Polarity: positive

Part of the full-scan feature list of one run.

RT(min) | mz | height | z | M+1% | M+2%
17.66 | 732.719 | 3.9e1 | - | - | -
17.66 | 938.745 | 3.5e1 | - | - | -
17.66 | 605.896 | 3.4e1 | - | - | -
17.67 | 551.509 | 5.0e1 | - | - | -
17.67 | 700.647 | 4.7e1 | - | - | -
17.67 | 686.430 | 3.4e1 | - | - | -
17.67 | 516.437 | 2.8e1 | - | - | -
17.67 | 1382.724 | 2.7e1 | - | - | -
17.67 | 507.454 | 2.6e1 | - | - | -
17.67 | 623.606 | 7.4e1 | - | - | -
17.67 | 265.960 | 7.4e1 | - | - | -
17.67 | 651.643 | 6.9e1 | - | - | -
17.67 | 685.430 | 4.7e1 | - | - | -
17.67 | 698.643 | 4.2e1 | - | - | -
17.67 | 744.709 | 3.9e1 | - | - | -
17.67 | 746.738 | 3.3e1 | - | - | -
17.67 | 537.909 | 3.2e1 | - | - | -
17.67 | 270.975 | 1.6e1 | - | - | -
17.68 | 421.329 | 4.3e1 | - | - | -
17.68 | 555.548 | 4.0e1 | - | - | -
17.68 | 663.449 | 2.8e1 | - | - | -
17.68 | 939.762 | 1.4e1 | - | - | -
17.69 | 672.629 | 7.5e1 | - | - | -
17.69 | 685.622 | 5.1e1 | - | - | -
17.69 | 627.560 | 4.6e1 | - | - | -
17.69 | 655.594 | 4.4e1 | - | - | -
17.69 | 651.847 | 3.1e1 | - | - | -
17.69 | 750.740 | 2.7e1 | - | - | -
17.70 | 595.574 | 7.6e1 | - | - | -
17.70 | 688.658 | 6.9e1 | - | - | -
17.70 | 686.646 | 5.8e1 | - | - | -
17.70 | 673.626 | 5.6e1 | - | - | -
17.70 | 700.667 | 5.3e1 | - | - | -
17.70 | 639.639 | 4.8e1 | - | - | -
17.70 | 508.475 | 4.4e1 | - | - | -
17.70 | 506.459 | 4.1e1 | - | - | -
17.70 | 401.939 | 3.4e1 | - | - | -
17.70 | 514.528 | 2.3e1 | - | - | -
17.70 | 923.804 | 2.2e1 | - | - | -
17.71 | 615.549 | 6.1e1 | - | - | -
17.71 | 522.492 | 5.7e1 | - | - | -
17.71 | 665.664 | 5.3e1 | - | - | -
17.71 | 712.654 | 3.7e1 | - | - | -
17.71 | 338.335 | 3.0e1 | - | - | -
17.71 | 484.475 | 3.0e1 | - | - | -
17.71 | 1210.694 | 2.4e1 | - | - | -
17.72 | 524.506 | 7.5e1 | - | - | -
17.72 | 721.560 | 5.5e1 | - | - | -
17.72 | 533.469 | 4.7e1 | - | - | -
17.72 | 469.921 | 3.9e1 | - | - | -
17.72 | 494.466 | 3.6e1 | - | - | -
17.72 | 713.640 | 3.1e1 | - | - | -
17.72 | 468.445 | 2.7e1 | - | - | -
17.72 | 945.807 | 2.5e1 | - | - | -
17.72 | 571.473 | 2.3e1 | - | - | -
17.72 | 481.453 | 1.5e1 | - | - | -
17.72 | 227.948 | 1.5e1 | - | - | -
17.72 | 643.572 | 5.9e1 | - | - | -
17.72 | 584.586 | 4.1e1 | - | - | -
17.73 | 591.553 | 8.0e1 | - | - | -
17.73 | 628.562 | 6.9e1 | - | - | -
17.73 | 565.542 | 6.4e1 | - | - | -
17.73 | 617.552 | 6.1e1 | - | - | -
17.73 | 680.677 | 5.9e1 | - | - | -
17.73 | 670.614 | 5.7e1 | - | - | -
17.73 | 691.650 | 4.4e1 | - | - | -
17.73 | 598.613 | 3.8e1 | - | - | -
17.73 | 530.444 | 2.3e1 | - | - | -
17.73 | 470.455 | 2.0e1 | - | - | -
17.74 | 577.539 | 6.5e1 | - | - | -
17.74 | 601.525 | 6.3e1 | - | - | -
17.74 | 627.541 | 4.9e1 | - | - | -
17.74 | 413.262 | 4.3e1 | - | - | -
17.74 | 547.487 | 3.5e1 | - | - | -
17.74 | 653.681 | 3.2e1 | - | - | -
17.74 | 513.511 | 2.9e1 | - | - | -
17.74 | 651.863 | 2.3e1 | - | - | -
17.74 | 464.421 | 2.2e1 | - | - | -
17.74 | 515.879 | 1.5e1 | - | - | -
17.75 | 577.532 | 7.9e1 | - | - | -
17.75 | 677.650 | 6.5e1 | - | - | -
17.75 | 575.515 | 6.4e1 | - | - | -
17.75 | 534.491 | 6.1e1 | - | - | -
17.75 | 721.575 | 5.2e1 | - | - | -
17.75 | 732.697 | 5.1e1 | - | - | -
17.75 | 549.498 | 5.0e1 | - | - | -
17.75 | 555.553 | 4.5e1 | - | - | -
17.75 | 693.658 | 4.4e1 | - | - | -
17.75 | 523.489 | 3.8e1 | - | - | -
17.75 | 545.467 | 3.1e1 | - | - | -
17.75 | 726.673 | 2.9e1 | - | - | -
17.75 | 695.486 | 2.2e1 | - | - | -
17.75 | 476.405 | 1.8e1 | - | - | -
17.76 | 563.519 | 7.4e1 | - | - | -
17.76 | 631.575 | 7.1e1 | - | - | -
17.76 | 539.518 | 5.7e1 | - | - | -
17.76 | 655.582 | 4.9e1 | - | - | -
17.76 | 682.597 | 4.1e1 | - | - | -
17.76 | 506.451 | 3.3e1 | - | - | -
17.76 | 527.521 | 3.2e1 | - | - | -
17.76 | 449.368 | 2.2e1 | - | - | -
17.76 | 757.678 | 2.1e1 | - | - | -
17.76 | 143.061 | 1.5e1 | - | - | -
17.77 | 672.620 | 7.8e1 | - | - | -
17.77 | 567.551 | 6.8e1 | - | - | -
17.77 | 589.532 | 6.1e1 | - | - | -
17.77 | 553.540 | 6.0e1 | - | - | -
17.77 | 702.674 | 5.6e1 | - | - | -
17.77 | 730.693 | 4.6e1 | - | - | -
17.77 | 641.558 | 4.0e1 | - | - | -
17.77 | 768.733 | 1.9e1 | - | - | -
17.78 | 704.682 | 6.6e1 | - | - | -
17.78 | 663.630 | 6.1e1 | - | - | -
17.78 | 512.504 | 5.6e1 | - | - | -
17.78 | 700.644 | 5.1e1 | - | - | -
17.78 | 689.649 | 4.3e1 | - | - | -
17.78 | 499.493 | 1.4e1 | - | - | -
17.78 | 548.500 | 7.5e1 | - | - | -
17.78 | 671.608 | 5.8e1 | - | - | -
17.78 | 532.471 | 4.1e1 | - | - | -
17.79 | 657.585 | 5.8e1 | - | - | -
17.79 | 680.687 | 5.1e1 | - | - | -
17.79 | 157.081 | 4.8e1 | - | - | -
17.79 | 495.462 | 3.0e1 | - | - | -
17.80 | 683.605 | 4.3e1 | - | - | -
17.81 | 107.962 | 3.4e1 | - | - | -
17.81 | 613.646 | 2.8e1 | - | - | -
17.82 | 103.504 | 4.1e1 | - | - | -
17.82 | 263.869 | 3.7e1 | - | - | -
17.83 | 422.787 | 4.3e1 | - | - | -
17.83 | 108.958 | 3.4e1 | - | - | -
17.83 | 183.965 | 5.6e1 | - | - | -
17.83 | 178.989 | 3.6e1 | - | - | -
17.83 | 592.632 | 3.3e1 | - | - | -
17.84 | 169.975 | 7.0e1 | - | - | -
17.84 | 124.956 | 3.6e1 | - | - | -
17.84 | 428.802 | 1.9e1 | - | - | -
17.85 | 274.860 | 7.8e1 | - | - | -
17.85 | 159.964 | 5.0e1 | - | - | -
17.85 | 420.773 | 4.2e1 | - | - | -
17.86 | 165.981 | 6.0e1 | - | - | -
17.86 | 163.991 | 3.0e1 | - | - | -
17.86 | 471.732 | 2.5e1 | - | - | -
17.86 | 479.698 | 2.1e1 | - | - | -
17.88 | 158.000 | 2.8e1 | - | - | -
17.89 | 174.953 | 5.8e1 | - | - | -
17.89 | 133.927 | 4.9e1 | - | - | -
17.89 | 362.781 | 1.9e1 | - | - | -
17.89 | 201.973 | 6.8e1 | - | - | -
17.89 | 294.853 | 3.9e1 | - | - | -
17.89 | 525.690 | 1.5e1 | - | - | -
17.89 | 411.762 | 1.3e1 | - | - | -
17.90 | 156.962 | 5.3e1 | - | - | -
17.90 | 175.952 | 4.5e1 | - | - | -
17.90 | 129.953 | 3.4e1 | - | - | -
17.90 | 277.859 | 2.0e1 | - | - | -
17.90 | 204.962 | 1.3e1 | - | - | -
17.91 | 110.517 | 3.1e1 | - | - | -
17.92 | 112.955 | 7.7e1 | - | - | -
17.92 | 114.965 | 6.9e1 | - | - | -
17.92 | 287.887 | 5.0e1 | - | - | -
17.92 | 109.018 | 2.0e1 | - | - | -
17.93 | 146.974 | 3.4e1 | - | - | -
17.93 | 103.956 | 1.6e1 | - | - | -
17.93 | 130.005 | 1.3e1 | - | - | -
17.94 | 171.990 | 6.8e1 | - | - | -
17.94 | 149.953 | 4.1e1 | - | - | -
17.94 | 422.776 | 1.5e1 | - | - | -
17.95 | 147.966 | 7.1e1 | - | - | -
17.95 | 309.842 | 3.4e1 | - | - | -
17.96 | 169.972 | 4.0e1 | - | - | -
17.96 | 350.868 | 3.1e1 | - | - | -
17.96 | 133.969 | 3.1e1 | - | - | -
17.96 | 127.451 | 2.7e1 | - | - | -
17.96 | 387.816 | 2.7e1 | - | - | -
17.96 | 490.725 | 2.2e1 | - | - | -
17.96 | 724.567 | 1.7e1 | - | - | -
17.96 | 474.750 | 1.2e1 | - | - | -
17.97 | 232.938 | 2.1e1 | - | - | -
17.97 | 467.767 | 1.5e1 | - | - | -
17.98 | 414.740 | 7.0e1 | - | - | -
17.98 | 386.824 | 5.0e1 | - | - | -
17.98 | 185.956 | 4.2e1 | - | - | -
17.98 | 249.381 | 3.3e1 | - | - | -
17.99 | 410.763 | 2.9e1 | - | - | -
17.99 | 652.630 | 2.0e1 | - | - | -
18.00 | 338.836 | 7.0e1 | - | - | -
18.00 | 310.844 | 4.9e1 | - | - | -
18.00 | 455.763 | 2.9e1 | - | - | -
18.00 | 305.860 | 5.2e1 | - | - | -
18.00 | 125.468 | 2.0e1 | - | - | -
18.00 | 256.886 | 1.7e1 | - | - | -
18.00 | 206.425 | 1.3e1 | - | - | -
18.01 | 131.971 | 2.0e1 | - | - | -
18.01 | 131.929 | 1.8e1 | - | - | -
18.01 | 173.949 | 1.7e1 | - | - | -
18.01 | 134.473 | 1.6e1 | - | - | -
18.03 | 146.971 | 1.9e1 | - | - | -
18.04 | 490.719 | 2.4e1 | - | - | -
18.05 | 385.817 | 6.4e1 | - | - | -
18.05 | 159.965 | 6.2e1 | - | - | -
18.06 | 276.891 | 1.8e1 | - | - | -
18.06 | 576.666 | 1.2e1 | - | - | -
18.07 | 142.960 | 6.9e1 | - | - | -
18.07 | 310.844 | 5.5e1 | - | - | -
18.08 | 291.856 | 1.9e1 | - | - | -
18.08 | 453.758 | 1.8e1 | - | - | -
18.09 | 305.866 | 4.9e1 | - | - | -
18.09 | 169.973 | 2.5e1 | - | - | -
18.09 | 223.906 | 2.2e1 | - | - | -
18.10 | 144.932 | 1.6e1 | - | - | -
18.11 | 139.963 | 6.5e1 | - | - | -
18.11 | 195.921 | 1.7e1 | - | - | -
18.11 | 146.974 | 1.5e1 | - | - | -
18.11 | 134.470 | 1.5e1 | - | - | -
18.11 | 129.953 | 1.2e1 | - | - | -
18.11 | 140.991 | 1.2e1 | - | - | -
18.11 | 147.965 | 3.0e1 | - | - | -
18.11 | 580.645 | 1.2e1 | - | - | -
18.12 | 110.518 | 1.6e1 | - | - | -
18.12 | 318.786 | 1.5e1 | - | - | -
18.12 | 311.849 | 1.4e1 | - | - | -
18.13 | 166.446 | 2.0e1 | - | - | -
18.14 | 287.883 | 5.6e1 | - | - | -
18.14 | 185.914 | 1.7e1 | - | - | -
18.15 | 115.965 | 4.8e1 | - | - | -
18.15 | 111.014 | 3.9e1 | - | - | -
18.16 | 338.838 | 4.3e1 | - | - | -
18.17 | 144.930 | 1.7e1 | - | - | -
18.18 | 310.843 | 4.1e1 | - | - | -
18.19 | 143.956 | 4.2e1 | - | - | -
18.19 | 112.955 | 3.7e1 | - | - | -
18.19 | 131.928 | 1.6e1 | - | - | -
18.19 | 144.978 | 1.5e1 | - | - | -
18.20 | 131.970 | 1.9e1 | - | - | -
18.21 | 145.930 | 3.0e1 | - | - | -
18.22 | 410.763 | 1.8e1 | - | - | -
18.22 | 210.920 | 1.6e1 | - | - | -
18.22 | 159.966 | 6.3e1 | - | - | -
18.22 | 241.878 | 1.9e1 | - | - | -
18.23 | 144.933 | 1.7e1 | - | - | -
18.24 | 193.917 | 6.6e1 | - | - | -
18.24 | 114.965 | 4.3e1 | - | - | -
18.27 | 143.960 | 3.7e1 | - | - | -
18.27 | 149.952 | 1.6e1 | - | - | -
18.27 | 111.016 | 1.9e1 | - | - | -
18.28 | 117.934 | 2.9e1 | - | - | -
18.30 | 154.980 | 3.5e1 | - | - | -
18.33 | 145.931 | 4.2e1 | - | - | -
18.34 | 256.892 | 1.3e1 | - | - | -
18.36 | 111.969 | 2.8e1 | - | - | -
18.36 | 135.942 | 1.5e1 | - | - | -
18.38 | 210.919 | 1.4e1 | - | - | -
18.39 | 263.863 | 2.1e1 | - | - | -
18.40 | 293.842 | 1.7e1 | - | - | -
18.42 | 146.938 | 1.8e1 | - | - | -
18.44 | 130.964 | 7.3e1 | - | - | -
18.44 | 135.944 | 2.1e1 | - | - | -
18.44 | 303.880 | 1.4e1 | - | - | -
18.47 | 146.932 | 1.5e1 | - | - | -
18.50 | 145.925 | 3.9e1 | - | - | -
18.51 | 263.863 | 2.3e1 | - | - | -
18.52 | 143.955 | 3.7e1 | - | - | -
18.53 | 117.936 | 3.4e1 | - | - | -
18.54 | 258.884 | 4.5e1 | - | - | -
18.56 | 338.832 | 2.2e1 | - | - | -
18.56 | 115.964 | 1.3e1 | - | - | -
18.58 | 258.879 | 3.5e1 | - | - | -
18.58 | 146.935 | 2.1e1 | - | - | -
18.60 | 107.948 | 1.9e1 | - | - | -
18.63 | 143.956 | 4.1e1 | - | - | -
18.63 | 100.929 | 1.4e1 | - | - | -
18.64 | 159.961 | 2.5e1 | - | - | -
18.65 | 117.933 | 4.3e1 | - | - | -
18.65 | 146.938 | 2.2e1 | - | - | -
18.67 | 139.961 | 3.4e1 | - | - | -
18.67 | 184.983 | 1.5e1 | - | - | -
18.73 | 118.941 | 4.7e1 | - | - | -
18.76 | 135.943 | 2.6e1 | - | - | -
18.79 | 159.963 | 2.5e1 | - | - | -
18.80 | 258.882 | 2.8e1 | - | - | -
18.82 | 107.955 | 1.5e1 | - | - | -
18.83 | 130.966 | 5.1e1 | - | - | -
18.84 | 145.928 | 3.9e1 | - | - | -
18.86 | 159.959 | 1.7e1 | - | - | -
18.87 | 117.933 | 3.8e1 | - | - | -
18.90 | 114.967 | 1.4e1 | - | - | -
18.93 | 107.947 | 2.1e1 | - | - | -
18.94 | 145.926 | 4.4e1 | - | - | -
18.95 | 142.954 | 2.2e1 | - | - | -
18.96 | 100.928 | 1.5e1 | - | - | -
18.96 | 107.951 | 1.3e1 | - | - | -
18.98 | 146.938 | 1.5e1 | - | - | -
19.00 | 159.963 | 1.5e1 | - | - | -
19.01 | 128.948 | 5.6e1 | - | - | -
19.02 | 142.959 | 1.9e1 | - | - | -
19.03 | 118.940 | 4.5e1 | - | - | -
19.04 | 139.964 | 1.7e1 | - | - | -
19.07 | 163.940 | 2.0e1 | - | - | -
19.08 | 107.949 | 1.8e1 | - | - | -
19.09 | 145.926 | 4.1e1 | - | - | -
19.10 | 135.943 | 3.2e1 | - | - | -
19.10 | 139.964 | 1.6e1 | - | - | -
19.10 | 114.966 | 1.3e1 | - | - | -
19.13 | 146.937 | 1.7e1 | - | - | -
19.15 | 114.970 | 1.5e1 | - | - | -
19.20 | 159.967 | 1.2e1 | - | - | -
19.21 | 163.937 | 1.4e1 | - | - | -
19.24 | 186.955 | 3.1e1 | - | - | -
19.24 | 143.955 | 3.0e1 | - | - | -
19.27 | 118.941 | 3.9e1 | - | - | -
19.27 | 163.938 | 1.8e1 | - | - | -
19.28 | 146.935 | 1.8e1 | - | - | -
19.31 | 142.956 | 1.6e1 | - | - | -
19.32 | 135.943 | 3.2e1 | - | - | -
19.36 | 128.947 | 3.8e1 | - | - | -
19.37 | 114.965 | 1.3e1 | - | - | -
